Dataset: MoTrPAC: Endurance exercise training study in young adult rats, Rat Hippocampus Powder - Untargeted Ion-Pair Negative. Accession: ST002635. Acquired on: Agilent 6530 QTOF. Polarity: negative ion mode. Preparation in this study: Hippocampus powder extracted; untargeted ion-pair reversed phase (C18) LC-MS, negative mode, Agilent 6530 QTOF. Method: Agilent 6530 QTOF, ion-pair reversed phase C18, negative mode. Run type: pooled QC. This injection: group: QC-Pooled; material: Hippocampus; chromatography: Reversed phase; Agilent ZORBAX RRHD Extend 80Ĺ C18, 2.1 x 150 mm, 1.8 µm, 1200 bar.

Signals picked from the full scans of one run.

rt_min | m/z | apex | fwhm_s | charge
7.55 | 616.978 | 1.2e3 | 7 | -
7.57 | 1052.950 | 1.3e3 | 30 | -
7.57 | 682.978 | 1.2e3 | 11 | -
7.57 | 690.984 | 1.2e3 | 16 | -
7.58 | 532.995 | 1.6e3 | 21 | -
7.58 | 500.985 | 1.3e3 | 17 | -
7.58 | 636.996 | 1.2e3 | 10 | -
7.60 | 572.991 | 2.1e3 | 17 | -
7.60 | 221.030 | 2.0e3 | 7 | -
7.60 | 608.984 | 1.7e3 | 10 | -
7.60 | 638.973 | 1.3e3 | 6 | -
7.60 | 654.989 | 1.2e3 | 12 | -
7.62 | 456.995 | 2.2e3 | 19 | -
7.62 | 511.021 | 1.9e3 | 14 | -
7.62 | 408.983 | 1.6e3 | 9 | -
7.62 | 473.030 | 1.5e3 | 8 | -
7.62 | 387.027 | 1.3e3 | 19 | -
7.62 | 614.983 | 1.2e3 | 9 | -
7.62 | 296.184 | 1.2e3 | 15 | -
7.63 | 374.992 | 3.2e3 | 16 | -
7.63 | 463.013 | 3.1e3 | 13 | 1
7.63 | 214.182 | 2.3e3 | 15 | -
7.63 | 538.995 | 1.7e3 | 28 | -
7.63 | 536.175 | 1.4e3 | 7 | -
7.63 | 704.986 | 1.2e3 | 7 | -
7.65 | 516.954 | 1.9e3 | 22 | -
7.65 | 299.006 | 1.7e3 | 8 | -
7.65 | 574.968 | 1.5e3 | 8 | -
7.65 | 141.017 | 1.4e3 | 13 | -
7.65 | 598.956 | 1.4e3 | 31 | -
7.65 | 556.981 | 1.2e3 | 19 | -
7.67 | 116.929 | 5.3e3 | 35 | -
7.67 | 423.000 | 3.8e3 | 14 | -
7.67 | 505.001 | 3.5e3 | 13 | -
7.67 | 372.170 | 2.1e3 | 16 | -
7.67 | 630.100 | 2.0e3 | 5 | -
7.67 | 480.987 | 1.8e3 | 8 | -
7.67 | 662.987 | 1.7e3 | 14 | -
7.67 | 540.974 | 1.6e3 | 8 | -
7.67 | 483.000 | 1.6e3 | 13 | -
7.67 | 174.002 | 1.6e3 | 6 | -
7.67 | 115.922 | 1.2e3 | 10 | -
7.68 | 482.082 | 4.8e3 | 5 | -
7.68 | 498.052 | 3.9e3 | 6 | -
7.68 | 498.985 | 3.4e3 | 14 | -
7.68 | 217.003 | 3.2e3 | 40 | -
7.68 | 608.116 | 3.2e3 | 6 | -
7.68 | 587.003 | 3.0e3 | 12 | -
7.68 | 580.051 | 2.3e3 | 5 | -
7.68 | 779.183 | 2.2e3 | 4 | -
7.68 | 340.996 | 2.1e3 | 8 | -
7.68 | 303.032 | 1.9e3 | 9 | -
7.68 | 558.070 | 1.7e3 | 8 | -
7.68 | 522.969 | 1.7e3 | 9 | -
7.68 | 511.226 | 1.5e3 | 7 | -
7.68 | 390.143 | 1.3e3 | 19 | -
7.68 | 730.983 | 1.3e3 | 8 | -
7.68 | 99.926 | 1.2e3 | 9 | -
7.70 | 325.015 | 5.3e3 | 8 | -
7.70 | 704.117 | 3.8e3 | 6 | 1
7.70 | 476.067 | 3.6e3 | 7 | -
7.70 | 381.010 | 3.4e3 | 13 | -
7.70 | 580.985 | 3.0e3 | 13 | -
7.70 | 622.982 | 2.4e3 | 17 | -
7.70 | 682.134 | 2.2e3 | 5 | -
7.70 | 685.001 | 1.9e3 | 10 | -
7.70 | 478.023 | 1.9e3 | 6 | -
7.70 | 463.075 | 1.9e3 | 7 | -
7.70 | 564.085 | 1.9e3 | 6 | -
7.70 | 454.174 | 1.9e3 | 10 | -
7.70 | 565.011 | 1.6e3 | 10 | -
7.70 | 426.024 | 1.5e3 | 10 | -
7.70 | 306.075 | 1.5e3 | 10 | -
7.70 | 742.981 | 1.4e3 | 13 | -
7.70 | 523.969 | 1.3e3 | 15 | -
7.70 | 407.020 | 1.3e3 | 11 | -
7.70 | 640.967 | 1.3e3 | 8 | -
7.70 | 492.963 | 1.3e3 | 8 | -
7.70 | 398.980 | 1.2e3 | 10 | -
7.72 | 660.109 | 4.9e3 | 6 | 1
7.72 | 520.996 | 3.9e3 | 13 | -
7.72 | 602.998 | 3.3e3 | 12 | -
7.72 | 682.091 | 2.5e3 | 7 | -
7.72 | 676.073 | 2.1e3 | 6 | -
7.72 | 418.093 | 1.7e3 | 5 | -
7.72 | 499.997 | 1.4e3 | 15 | -
7.72 | 401.000 | 1.3e3 | 7 | -
7.72 | 596.978 | 1.2e3 | 15 | -
7.72 | 460.979 | 1.2e3 | 15 | -
7.72 | 762.958 | 1.1e3 | 9 | -
7.73 | 363.008 | 3.6e3 | 8 | -
7.73 | 585.042 | 3.0e3 | 10 | -
7.73 | 445.010 | 2.7e3 | 10 | -
7.73 | 417.010 | 2.4e3 | 7 | -
7.73 | 496.192 | 2.0e3 | 7 | -
7.73 | 512.969 | 1.8e3 | 8 | -
7.73 | 358.945 | 1.6e3 | 12 | -
7.73 | 514.977 | 1.5e3 | 13 | -
7.73 | 563.063 | 1.4e3 | 6 | -
7.73 | 356.991 | 1.4e3 | 15 | -
7.73 | 479.034 | 1.4e3 | 8 | -
7.73 | 660.977 | 1.3e3 | 8 | -
7.73 | 617.021 | 1.2e3 | 9 | -
7.75 | 541.035 | 3.5e3 | 10 | -
7.75 | 607.024 | 2.1e3 | 7 | -
7.75 | 570.078 | 1.9e3 | 6 | -
7.75 | 343.999 | 1.4e3 | 7 | -
7.75 | 920.135 | 1.2e3 | 5 | -
7.77 | 451.002 | 4.6e3 | 7 | -
7.77 | 548.097 | 3.1e3 | 6 | -
7.77 | 268.917 | 2.3e3 | 11 | -
7.77 | 168.992 | 1.5e3 | 11 | -
7.77 | 823.045 | 1.3e3 | 8 | -
7.78 | 429.020 | 5.2e3 | 8 | 1
7.78 | 360.973 | 2.7e3 | 6 | -
7.78 | 711.031 | 1.8e3 | 5 | -
7.78 | 276.940 | 1.6e3 | 9 | -
7.78 | 733.015 | 1.4e3 | 6 | -
7.78 | 535.980 | 1.4e3 | 4 | -
7.80 | 621.003 | 2.0e3 | 24 | -
7.80 | 338.989 | 1.4e3 | 4 | -
7.85 | 775.036 | 2.3e3 | 4 | -
7.85 | 96.970 | 1.5e3 | 12 | -
7.85 | 702.132 | 1.5e3 | 4 | -
7.85 | 967.018 | 1.3e3 | 7 | -
7.87 | 605.040 | 4.6e3 | 7 | -
7.87 | 929.075 | 4.4e3 | 6 | 1
7.87 | 422.954 | 4.4e3 | 6 | -
7.87 | 405.029 | 3.3e3 | 7 | -
7.87 | 706.993 | 2.9e3 | 7 | -
7.87 | 449.058 | 2.9e3 | 6 | -
7.87 | 511.037 | 2.8e3 | 6 | -
7.87 | 951.059 | 2.5e3 | 6 | -
7.87 | 1163.078 | 2.4e3 | 6 | -
7.87 | 524.983 | 2.3e3 | 6 | 1
7.87 | 427.013 | 2.0e3 | 7 | -
7.87 | 553.046 | 1.8e3 | 8 | -
7.87 | 599.986 | 1.8e3 | 7 | -
7.87 | 855.004 | 1.8e3 | 7 | -
7.87 | 945.036 | 1.7e3 | 7 | -
7.87 | 789.003 | 1.7e3 | 6 | -
7.87 | 1121.049 | 1.6e3 | 4 | -
7.87 | 612.984 | 1.5e3 | 7 | -
7.87 | 634.965 | 1.3e3 | 6 | -
7.87 | 1099.072 | 1.2e3 | 5 | -
7.88 | 861.025 | 4.3e3 | 6 | 1
7.88 | 1009.045 | 3.1e3 | 6 | -
7.88 | 685.012 | 2.8e3 | 5 | 1
7.88 | 1031.027 | 2.7e3 | 6 | -
7.88 | 481.019 | 2.2e3 | 5 | -
7.88 | 1185.055 | 2.2e3 | 5 | 1
7.88 | 429.987 | 2.0e3 | 7 | -
7.88 | 769.992 | 1.8e3 | 6 | -
7.88 | 442.987 | 1.6e3 | 9 | -
7.88 | 995.085 | 1.4e3 | 5 | -
7.90 | 1015.064 | 5.3e3 | 5 | 1
7.90 | 503.001 | 3.8e3 | 7 | 1
7.90 | 691.027 | 2.5e3 | 5 | 1
7.90 | 745.031 | 1.8e3 | 6 | -
7.90 | 486.967 | 1.8e3 | 5 | -
7.90 | 593.972 | 1.2e3 | 6 | -
7.92 | 754.022 | 3.7e3 | 6 | -
7.92 | 748.008 | 2.6e3 | 6 | -
7.92 | 1100.047 | 1.5e3 | 7 | -
7.92 | 483.993 | 1.4e3 | 8 | -
7.95 | 1032.033 | 2.4e3 | 4 | -
7.95 | 1010.052 | 1.9e3 | 9 | 1
7.97 | 983.925 | 4.5e3 | 7 | -
7.97 | 693.009 | 4.0e3 | 3 | -
7.97 | 1056.042 | 3.9e3 | 4 | -
7.97 | 1019.051 | 1.8e3 | 5 | -
7.97 | 1094.023 | 1.4e3 | 11 | -
7.97 | 1041.030 | 1.2e3 | 5 | -
7.98 | 1034.061 | 5.0e3 | 6 | 1
7.98 | 1071.052 | 2.3e3 | 5 | -
7.98 | 754.008 | 2.2e3 | 5 | -
7.98 | 1078.027 | 2.2e3 | 5 | -
7.98 | 1087.020 | 1.6e3 | 8 | -
7.98 | 795.976 | 1.3e3 | 5 | -
8.00 | 1102.029 | 5.0e3 | 5 | -
8.00 | 532.011 | 3.9e3 | 5 | -
8.00 | 717.018 | 3.8e3 | 6 | 1
8.00 | 817.000 | 3.7e3 | 6 | 1
8.00 | 517.002 | 3.5e3 | 6 | -
8.00 | 622.037 | 3.3e3 | 6 | -
8.00 | 1065.043 | 2.3e3 | 5 | -
8.00 | 410.006 | 1.8e3 | 5 | -
8.00 | 895.044 | 1.8e3 | 5 | -
8.00 | 713.059 | 1.6e3 | 5 | -
8.00 | 801.988 | 1.2e3 | 5 | -
8.02 | 1043.060 | 3.4e3 | 6 | 1
8.02 | 607.027 | 2.7e3 | 6 | 1
8.02 | 348.061 | 2.5e3 | 4 | -
8.02 | 1119.040 | 2.0e3 | 5 | -
8.02 | 462.967 | 2.0e3 | 5 | -
8.02 | 434.043 | 1.8e3 | 6 | -
8.02 | 461.944 | 1.7e3 | 6 | -
8.02 | 1148.019 | 1.4e3 | 5 | -
8.02 | 981.948 | 1.4e3 | 6 | -
8.02 | 1076.566 | 1.3e3 | 4 | -
